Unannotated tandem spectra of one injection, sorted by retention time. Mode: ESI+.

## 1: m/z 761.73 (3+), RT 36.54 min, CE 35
750.17 999
1069.37 985
961.59 486
1060.98 347
1012.74 301
653.09 286
1004.16 286
1060.18 232
744.42 226
741.32 210
605.64 209
596.75 186
743.47 183
1052.08 159
644.40 156
1074.66 149
947.32 133
719.37 132
711.29 124
662.12 123
639.31 121
962.67 117
746.59 111
825.40 111
587.65 110
995.67 107
1068.68 102
640.10 98

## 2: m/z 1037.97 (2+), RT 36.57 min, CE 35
944.54 999
1132.69 578
569.40 269
1020.08 266
945.53 225
682.38 189
943.47 182
1020.70 181
1131.54 179
1113.52 179
826.62 160
1417.84 159
1133.81 155
1012.46 119
1245.61 118
925.45 117
732.55 105
357.21 104
470.53 97
1096.66 89
981.68 87
1079.41 85
664.54 82
1114.69 80
1095.53 79
654.50 72
926.55 69
452.32 69

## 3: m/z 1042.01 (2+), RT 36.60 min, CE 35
997.88 999
989.32 514
991.62 366
1120.70 349
1024.70 335
905.38 292
878.56 242
953.85 220
1023.87 212
1205.62 204
962.73 185
1121.74 178
896.70 176
1548.91 163
1092.56 159
1695.82 155
839.76 151
1810.14 150
963.65 148
879.51 142
664.50 137
779.50 130
962.00 127
980.68 117
1808.94 115
1025.57 115
997.15 114
992.78 105

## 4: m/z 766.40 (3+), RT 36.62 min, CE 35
755.00 999
975.67 731
1069.35 600
749.42 542
653.10 529
748.36 439
605.56 433
1060.44 393
746.38 324
754.29 254
976.68 242
719.76 216
661.97 209
881.88 178
1088.66 170
644.12 155
860.47 148
685.39 121
597.00 121
596.32 120
947.39 117
755.95 114
745.24 107
710.53 107
1108.73 104
1089.69 104
1061.29 102
631.67 101

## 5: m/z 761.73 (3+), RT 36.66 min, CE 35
750.23 999
1069.15 571
961.66 524
1069.81 461
1060.90 324
1060.17 305
1012.93 270
605.54 250
744.54 239
1003.78 237
652.93 223
743.62 210
1074.69 178
653.61 178
947.29 168
596.45 165
639.25 145
644.80 145
741.13 133
661.96 132
1051.92 132
597.09 129
956.32 128
719.75 122
881.81 121
977.72 105
1108.67 105
710.83 94

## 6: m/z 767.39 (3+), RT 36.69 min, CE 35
1077.92 999
755.58 787
1068.81 671
1077.28 656
977.64 376
653.38 312
749.81 224
746.46 206
606.13 197
1069.72 192
597.21 187
1020.99 179
976.79 177
662.36 166
975.68 157
748.90 151
719.74 132
1012.56 126
1059.93 124
862.67 120
1060.83 117
978.51 114
1090.75 108
644.68 104
710.86 102
754.84 101
636.89 84
596.41 75

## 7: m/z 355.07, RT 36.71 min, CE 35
267.03 999
285.01 175
339.17 47
337.10 46
336.32 23
268.97 19
338.40 13
327.28 10

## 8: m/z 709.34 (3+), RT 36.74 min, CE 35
776.28 999
832.75 977
863.27 911
943.17 846
896.22 818
740.77 708
882.68 683
677.23 612
585.13 524
746.21 504
691.43 443
690.66 438
968.47 390
535.57 380
882.03 337
641.56 330
526.48 315
478.86 310
624.81 272
897.61 241
697.72 240
917.86 236
667.78 235
632.63 198
693.54 196
741.68 192
629.27 191
681.49 188

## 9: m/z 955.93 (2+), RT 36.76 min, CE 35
890.05 999
1779.09 195
881.10 98
937.62 94
387.43 72
1778.48 71
938.57 59
749.57 50
933.53 49
1030.36 44
1360.51 37
892.96 29
914.80 27
569.11 24
891.71 21
924.56 20
930.05 19
934.64 19
1018.49 18
831.66 18
1790.64 18
668.38 18
936.43 18
771.61 17
1000.68 17
842.29 17
1117.42 17
773.46 15

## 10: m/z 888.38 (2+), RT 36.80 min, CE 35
856.76 999
919.57 199
735.41 164
855.70 148
606.38 141
847.64 131
629.24 119
1034.63 115
542.36 102
848.52 89
742.36 85
870.54 82
869.54 75
928.32 75
1147.76 68
671.50 60
1307.75 60
574.49 55
970.59 51
593.32 50
611.31 47
920.69 43
367.20 41
838.78 38
696.38 38
784.54 37
1262.67 35
1083.75 31

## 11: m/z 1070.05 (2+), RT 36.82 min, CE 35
1052.00 999
1052.69 568
1053.34 480
1061.31 431
1581.06 423
1024.88 333
1038.87 305
962.36 269
1048.45 249
1060.62 236
1055.39 222
1039.78 220
1047.63 202
1467.87 197
1015.90 197
1694.00 196
1809.02 193
1024.04 184
1582.06 177
1046.51 162
1043.93 143
1042.97 132
1054.60 125
975.86 122
1810.05 119
953.34 118
1045.67 117
1695.05 104

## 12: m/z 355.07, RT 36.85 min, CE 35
267.07 999
285.09 147
336.90 71
339.21 41
284.47 30
269.12 21
327.25 12

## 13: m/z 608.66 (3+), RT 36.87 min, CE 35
780.72 999
724.26 539
667.47 526
523.82 239
590.41 161
591.32 115
378.19 109
668.08 104
623.85 93
237.13 93
265.06 88
580.52 67
491.35 66
548.72 53
589.43 48
514.83 47
588.12 47
463.33 36
572.03 36
524.62 33
563.18 31
587.31 27
599.83 26
573.19 26
578.43 25
586.20 25
760.48 25
564.56 24

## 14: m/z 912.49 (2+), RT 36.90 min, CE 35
1046.70 999
1047.70 440
1333.74 208
895.39 132
894.48 122
699.53 121
1159.66 117
1246.71 117
629.27 81
560.24 79
1125.69 77
647.29 76
1334.78 73
836.53 72
724.20 72
890.80 64
780.76 64
1028.57 61
760.48 58
893.73 56
1048.87 55
447.29 54
1247.89 54
378.22 53
880.81 50
742.51 50
673.38 49
1160.83 45

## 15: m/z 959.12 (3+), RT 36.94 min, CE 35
1001.02 999
1229.20 877
875.58 760
569.37 669
915.00 630
1351.10 582
1145.32 580
1285.70 507
419.41 446
879.41 405
1020.54 311
892.53 303
818.68 300
940.96 284
941.73 264
927.24 259
844.01 243
1047.63 210
704.55 203
1189.59 195
1115.23 190
1100.82 183
1029.62 157
532.35 154
1888.87 150
551.15 149
894.48 142
1757.93 142

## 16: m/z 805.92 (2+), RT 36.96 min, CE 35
1038.67 999
1198.73 929
1254.61 413
357.33 385
599.95 318
1123.44 272
1236.72 225
470.44 210
1141.57 132
367.21 88
1024.55 86
573.36 82
787.87 72
395.06 71
555.34 69
953.44 65
711.66 56
1236.04 52
684.89 52
788.60 49
1012.43 49
545.33 45
413.32 42
569.44 36
1368.97 35
640.44 35
412.17 34
1181.81 31

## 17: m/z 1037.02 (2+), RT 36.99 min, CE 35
924.04 999
924.66 705
915.78 53
1174.74 38
1059.69 33
1522.80 33
946.63 31
717.53 27
1359.77 26
1523.93 24
1245.75 23
588.61 22
914.98 21
788.47 18
1672.07 17
925.91 17
402.31 16
1019.70 16
1130.71 15
832.61 14
1175.82 13
899.52 13
1485.87 13
1898.96 12
1360.83 12
1127.59 11
1014.51 11

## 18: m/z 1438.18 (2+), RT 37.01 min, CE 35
1154.12 999
1317.86 410
1154.84 389
1118.76 328
976.54 216
1047.66 195
1420.24 183
1189.68 183
1302.81 182
1271.56 160
1490.81 152
1421.00 145
875.52 135
1145.33 132
1757.81 120
1791.08 120
818.58 117
1954.14 116
1260.70 107
1294.16 106
1719.80 106
1190.67 106
1829.01 102
1604.98 100
1421.70 96
1259.23 96
1559.03 88
1408.86 88

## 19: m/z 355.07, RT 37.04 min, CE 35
266.99 999
284.89 168
339.23 46
337.11 43
336.29 17
269.01 14

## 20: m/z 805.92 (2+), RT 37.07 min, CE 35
1038.62 999
1198.69 969
1254.60 489
357.30 418
599.94 334
1123.41 285
1236.60 260
470.38 240
1141.55 217
1024.38 139
788.40 95
367.32 80
953.48 74
555.37 71
573.28 71
395.24 70
684.89 66
787.67 57
711.58 52
569.55 51
1012.57 46
1181.74 41
1368.89 41
413.12 40
412.17 38
619.45 35
464.32 34
640.40 34

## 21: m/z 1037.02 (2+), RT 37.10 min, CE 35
924.30 999
915.35 31
1522.94 26
717.49 23
1174.67 20
925.44 18
1359.82 17
1059.73 17
588.54 17
916.13 16
1245.65 15
1019.38 14
1130.64 12
946.66 12
1524.06 11
788.48 10

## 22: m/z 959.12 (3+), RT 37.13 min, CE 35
940.89 999
1001.08 897
879.45 807
1145.41 699
892.71 614
1229.19 600
875.73 572
941.80 548
1351.19 529
927.24 504
937.59 498
569.35 483
1220.22 480
1020.61 412
914.94 403
1285.67 337
936.67 294
932.81 293
938.42 262
1558.79 253
419.35 243
1115.15 239
895.55 239
915.63 235
1331.63 224
899.43 221
992.00 220
551.36 216

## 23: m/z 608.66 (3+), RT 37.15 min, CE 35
780.53 999
667.47 719
724.04 357
590.21 322
523.90 170
591.22 154
589.51 131
237.19 116
597.96 111
623.83 95
599.29 86
564.05 86
562.90 85
515.08 71
265.21 70
562.11 69
649.47 68
378.11 68
578.05 67
580.63 66
491.24 64
570.10 62
558.49 49
486.10 48
494.04 48
596.02 44
724.78 42
593.40 41

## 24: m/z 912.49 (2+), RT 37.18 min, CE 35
1046.67 999
894.57 217
1333.84 194
893.61 168
1047.82 144
1246.69 127
880.51 125
1159.67 103
760.52 103
836.56 94
724.15 87
889.58 79
699.46 72
647.38 70
805.51 70
1028.50 67
879.55 67
742.49 65
780.34 65
447.22 63
895.44 54
1334.86 54
870.83 52
885.66 52
1125.72 51
560.47 51
778.50 50
881.37 48

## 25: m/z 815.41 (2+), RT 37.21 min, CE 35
1217.63 999
1038.67 695
1273.61 365
357.29 277
1255.69 188
1142.49 154
609.47 131
470.41 118
1160.68 105
367.26 86
1387.92 63
592.37 62
1043.42 58
395.22 58
385.24 37
413.20 37
694.40 34
640.55 33
972.33 29
569.47 29
797.52 29
1031.74 24
861.53 24
574.37 20
513.41 20
1124.52 19
1330.85 19
514.48 17

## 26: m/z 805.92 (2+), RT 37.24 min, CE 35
1038.68 999
1198.72 929
1254.63 478
357.28 417
599.96 388
1236.58 252
1123.47 220
470.40 219
1141.46 149
1024.40 141
787.77 96
555.25 81
367.37 80
395.30 77
573.35 74
1198.11 73
788.52 59
953.42 54
569.52 52
684.94 52
711.50 49
413.31 46
1181.74 45
1012.46 42
464.41 39
786.90 36
412.31 35
545.30 35

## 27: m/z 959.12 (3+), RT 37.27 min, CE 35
941.46 999
1001.11 933
875.75 624
915.17 498
1229.10 479
879.58 461
892.81 399
569.25 363
892.09 334
940.69 331
1351.39 321
874.94 273
937.83 272
843.99 270
419.51 255
1145.46 239
926.92 234
1020.69 225
931.58 217
1115.04 202
808.50 201
938.77 198
1331.72 198
894.93 198
914.30 190
901.22 181
928.53 181
551.36 176

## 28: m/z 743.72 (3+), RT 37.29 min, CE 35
985.43 999
871.32 605
789.76 336
986.26 171
697.02 135
697.64 129
1009.90 112
1008.75 96
723.09 94
722.39 93
928.28 91
725.51 91
927.58 90
842.57 76
1008.05 75
872.17 64
726.58 62
376.29 59
584.10 51
706.25 51
652.10 50
1058.81 47
790.80 37
998.42 34
679.55 32
707.00 31
728.74 30
461.24 30

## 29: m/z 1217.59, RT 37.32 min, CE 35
1199.43 999
748.24 740
861.64 633
1198.60 481
470.46 368
1188.82 367
843.48 310
1201.28 240
1185.08 240
1153.96 239
861.01 235
649.36 234
717.27 216
730.40 213
1160.21 212
711.70 211
958.67 198
631.31 194
1180.84 194
1187.89 193
620.40 192
1088.83 188
628.25 182
748.90 182
941.71 180
744.71 179
1189.90 165
504.21 163

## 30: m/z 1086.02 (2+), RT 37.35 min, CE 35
964.59 999
1207.57 950
1189.61 241
1190.63 145
1694.85 128
946.58 94
1068.74 72
1048.61 69
1068.09 54
1278.81 45
1894.89 39
893.45 38
1039.75 37
1007.51 35
1164.63 34
1059.57 31
1676.91 31
947.76 30
1349.62 25
1595.94 24
802.40 22
1467.80 21
996.36 21
1005.08 20
477.25 20
1580.77 19
1172.69 19
939.04 19

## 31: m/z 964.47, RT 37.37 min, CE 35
670.37 999
946.50 920
947.56 759
802.50 525
872.49 498
785.54 478
889.64 472
488.24 451
688.38 443
871.55 438
389.38 420
784.63 300
575.31 223
571.37 219
854.47 215
929.64 164
928.63 155
739.53 147
767.69 142
686.49 106
853.50 105
460.25 103
558.38 103
443.14 101
388.75 93
557.38 87
757.36 86
704.47 81

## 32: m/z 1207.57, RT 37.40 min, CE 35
1189.73 999
1190.76 405
1189.10 208
1172.07 124
1172.76 100
1075.71 74
1171.29 73
795.62 57
1162.50 57
1004.53 40
913.50 38
1093.51 37
894.57 32
893.82 29
935.54 29
1147.10 29
1179.61 28
988.57 26
773.57 26
1076.71 26
981.49 26
1175.03 25
681.53 25
882.55 24
1154.81 24
672.79 22
1007.26 22
1006.36 22

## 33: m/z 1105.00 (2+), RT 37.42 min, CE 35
1088.01 999
853.32 286
1087.08 248
1002.62 234
1083.32 195
1090.42 184
1081.91 169
1079.32 168
1059.83 163
1024.35 160
1053.90 158
999.34 149
1088.82 141
1059.00 120
972.62 114
1076.98 112
1050.92 108
1078.44 106
1080.96 100
1068.39 84
1001.87 82
952.94 81
953.76 81
1072.93 80
1003.66 78
1074.66 78
1045.36 69
990.52 67

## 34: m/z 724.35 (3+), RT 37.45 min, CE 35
1046.68 999
964.59 620
604.37 570
1047.71 549
524.02 489
595.19 477
706.42 429
705.82 424
715.21 312
699.60 230
707.31 225
1207.56 211
1048.77 210
946.52 202
713.02 155
624.06 137
714.40 135
418.99 131
610.13 130
580.63 119
677.82 116
672.63 104
979.46 95
1076.31 94
836.54 93
837.71 87
473.97 85
700.66 82

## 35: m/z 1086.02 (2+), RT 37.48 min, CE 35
964.57 999
1207.62 884
1189.62 249
1190.62 130
1068.81 129
1694.88 110
946.59 79
1067.94 67
1048.72 62
1278.70 56
1895.06 46
947.69 42
1595.70 41
893.46 40
1676.88 39
1059.55 37
1164.62 31
1007.59 30
1005.14 24
1467.88 24
939.01 22
1039.58 21
1172.73 20
477.19 20
1033.29 19
875.62 19
996.12 17
802.61 17

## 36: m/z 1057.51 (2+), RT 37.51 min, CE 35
1207.61 999
907.51 966
1189.61 240
1190.65 152
1039.91 143
1694.75 141
889.59 119
939.11 63
1221.60 48
893.51 45
890.64 45
1005.04 44
1020.52 41
1007.57 39
996.08 35
802.73 31
1595.75 31
1467.82 29
1107.78 29
930.19 28
1094.72 27
1676.82 23
1895.26 22
947.97 20
1172.66 20
848.14 18
1781.84 18
888.97 17

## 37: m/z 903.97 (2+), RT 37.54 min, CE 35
1236.75 999
1123.64 997
886.47 652
887.25 537
1237.72 533
761.48 410
1124.68 375
553.30 371
1009.55 350
790.45 332
726.28 252
781.53 237
791.19 208
782.21 193
1219.90 191
624.44 189
1475.80 188
1450.95 188
1183.54 184
440.26 182
536.22 176
1311.73 172
1349.86 169
496.42 164
1474.90 156
1105.74 137
1010.58 136
1106.56 135

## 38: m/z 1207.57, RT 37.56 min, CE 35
1189.56 999
1190.61 360
1172.70 140
1171.64 91
1075.49 85
1006.65 60
1162.53 46
795.31 42
1004.47 34
988.40 30
1007.65 30
917.49 26
1076.64 25
933.63 24
663.21 24
1179.73 23
912.57 23
894.46 23
1143.07 22
1093.34 19
1163.56 19
1099.73 18
1153.60 18
995.59 17
944.14 17
1064.50 17
981.44 17
875.76 17

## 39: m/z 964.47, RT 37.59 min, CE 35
946.66 999
670.49 643
947.66 539
785.59 425
389.24 413
872.52 412
889.53 402
802.55 389
488.18 364
871.54 358
688.35 300
784.69 264
669.88 216
854.57 200
929.48 196
571.27 193
575.32 156
928.42 150
945.49 137
853.51 127
704.38 123
460.27 113
686.36 108
739.41 94
767.72 93
557.44 84
918.81 84
902.46 82

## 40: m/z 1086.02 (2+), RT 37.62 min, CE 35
964.55 999
1207.57 957
1189.62 235
1190.63 129
1694.81 113
1068.72 86
946.55 72
1067.95 67
1048.68 57
1278.88 44
1895.07 39
1007.49 38
893.56 37
947.73 35
1164.52 34
939.13 27
1467.80 26
1172.57 25
1676.87 25
477.34 23
1004.97 22
1595.76 21
1039.60 21
1059.67 21
995.83 20
1420.80 19
1781.94 16
930.06 15

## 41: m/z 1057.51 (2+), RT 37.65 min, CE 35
1207.57 999
907.52 865
1189.63 225
1694.84 130
1190.67 118
1039.68 92
889.57 92
938.97 63
890.55 48
893.52 43
802.52 43
1005.00 39
1221.80 39
996.04 33
1894.91 31
1595.90 28
1107.57 28
1020.81 26
1467.71 24
1007.42 23
1040.52 21
947.95 18
930.24 18
1172.19 18
882.47 18
1094.45 18
908.41 16
1208.60 15

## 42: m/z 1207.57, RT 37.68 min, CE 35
1189.69 999
1190.66 520
1189.07 339
1171.66 238
1172.58 153
1075.52 120
912.44 96
1174.76 70
1170.91 63
1006.67 58
681.49 56
1093.55 53
1004.62 47
663.43 47
894.50 43
1161.95 40
893.39 40
1007.39 38
1155.57 37
672.08 36
509.42 35
1176.76 35
995.59 35
1142.73 35
795.04 34
1115.62 34
592.06 33
846.83 33

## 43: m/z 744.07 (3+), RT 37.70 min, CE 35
1009.46 999
1008.71 795
780.33 472
732.46 435
985.35 363
932.62 331
836.92 303
758.52 298
845.62 247
728.09 228
650.17 226
719.40 208
1045.74 198
728.76 195
726.17 185
641.17 178
601.42 176
714.80 173
789.67 158
871.75 151
951.38 146
658.17 145
594.04 125
759.57 123
379.99 123
986.24 122
871.08 119
894.47 111

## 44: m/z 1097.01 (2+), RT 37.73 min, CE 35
986.60 999
1229.68 401
964.56 289
1079.74 281
1189.58 216
1190.61 196
987.71 195
1078.51 185
1207.62 184
1079.12 147
1716.95 110
1230.82 100
1074.62 98
1059.44 96
1081.01 95
991.35 94
1016.39 84
1070.70 82
499.42 74
1007.50 72
1050.72 72
1172.45 72
950.45 72
969.66 66
1208.72 61
1186.78 60
1052.79 57
1060.13 56

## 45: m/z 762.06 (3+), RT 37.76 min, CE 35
1069.82 999
961.60 563
750.71 509
1060.88 379
750.10 292
653.42 262
606.04 250
1013.03 230
662.38 186
596.95 181
962.62 178
1074.67 172
720.10 143
744.60 134
995.60 126
1004.68 113
846.60 112
1013.68 103
711.22 101
654.15 92
1051.92 91
1003.98 89
741.92 83
956.65 82
1061.73 80
639.39 80
644.36 80
1029.90 76

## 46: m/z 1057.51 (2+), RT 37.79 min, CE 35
1207.57 999
907.52 891
1189.62 209
1040.17 142
1694.77 140
1039.39 129
1190.50 119
889.60 82
893.41 70
1221.78 56
1094.66 47
1007.60 46
1020.67 45
890.67 44
938.96 40
802.45 39
1004.89 38
996.11 33
1467.85 29
1031.15 24
1895.11 21
1107.67 20
1595.88 20
1172.69 19
1624.65 18
1026.36 17
908.61 17
1363.72 17

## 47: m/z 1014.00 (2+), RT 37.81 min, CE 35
995.55 999
996.45 688
993.25 375
947.32 278
990.93 273
981.95 260
956.38 253
939.70 239
999.15 233
948.17 217
946.23 210
898.88 202
890.76 164
593.32 139
986.95 134
977.20 132
1002.17 123
784.45 118
938.86 111
986.01 108
905.90 106
940.51 104
808.46 97
880.76 96
840.07 94
968.38 92
650.61 91
971.25 89

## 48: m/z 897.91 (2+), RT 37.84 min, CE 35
777.52 999
690.50 415
1000.53 333
778.55 272
880.66 249
447.42 230
879.90 204
798.47 183
1018.53 151
1001.50 142
633.45 132
1330.72 126
1003.70 123
1087.57 110
691.61 95
1348.69 89
869.48 86
1105.52 83
834.62 75
887.43 72
774.47 70
872.63 59
799.49 59
1349.73 58
1144.53 56
669.43 55
873.79 55
871.28 52

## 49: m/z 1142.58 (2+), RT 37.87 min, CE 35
1346.89 999
1820.10 923
938.70 867
1821.10 716
1819.21 675
846.74 465
1347.80 406
1667.95 401
1125.52 400
1124.55 393
1438.89 379
1029.89 364
910.38 360
1461.77 282
1110.15 267
939.55 265
1004.15 264
1121.04 236
1437.99 235
1912.09 231
900.52 211
947.71 210
1060.80 205
882.86 195
1111.52 194
911.18 194
617.57 193
465.29 190

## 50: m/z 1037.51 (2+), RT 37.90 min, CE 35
924.75 999
916.18 28
1245.77 26
1523.87 23
946.57 21
588.48 20
1360.75 19
717.52 18
1059.62 16
1174.73 16
915.51 16
603.42 14
925.84 13
1524.99 11
832.43 11
1015.71 11
789.49 10

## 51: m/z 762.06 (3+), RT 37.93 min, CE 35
750.50 999
1069.91 939
961.56 796
1060.88 600
1069.16 475
605.75 418
653.37 366
1012.99 351
596.70 262
662.41 257
1074.73 250
1003.98 233
962.60 222
744.29 212
846.58 184
1004.63 179
956.34 161
711.15 159
891.20 155
1051.82 128
947.93 126
597.57 123
741.79 120
504.35 117
720.19 114
644.35 111
654.18 109
938.81 101

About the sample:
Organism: Homo sapiens
MS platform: Thermo LTQ XL
Preparation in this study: Sweat pooled, frozen, lyophilized; SDS-PAGE in 2 gels (175 ug peptides or 2 ug protein), slices excised, in-gel digested, reversed-phase nanoLC-MS/MS (Easy-Spray PepMap) on LTQ XL.
Sample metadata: fraction: gel slice K; treatment: exercise on treadmill; material: sweat; method: gel loaded with 2ug_Protein; chromatography: Reversed phase; Easy-Spray PepMap 50µm x 150µm, 100Å, 2µm
Dataset: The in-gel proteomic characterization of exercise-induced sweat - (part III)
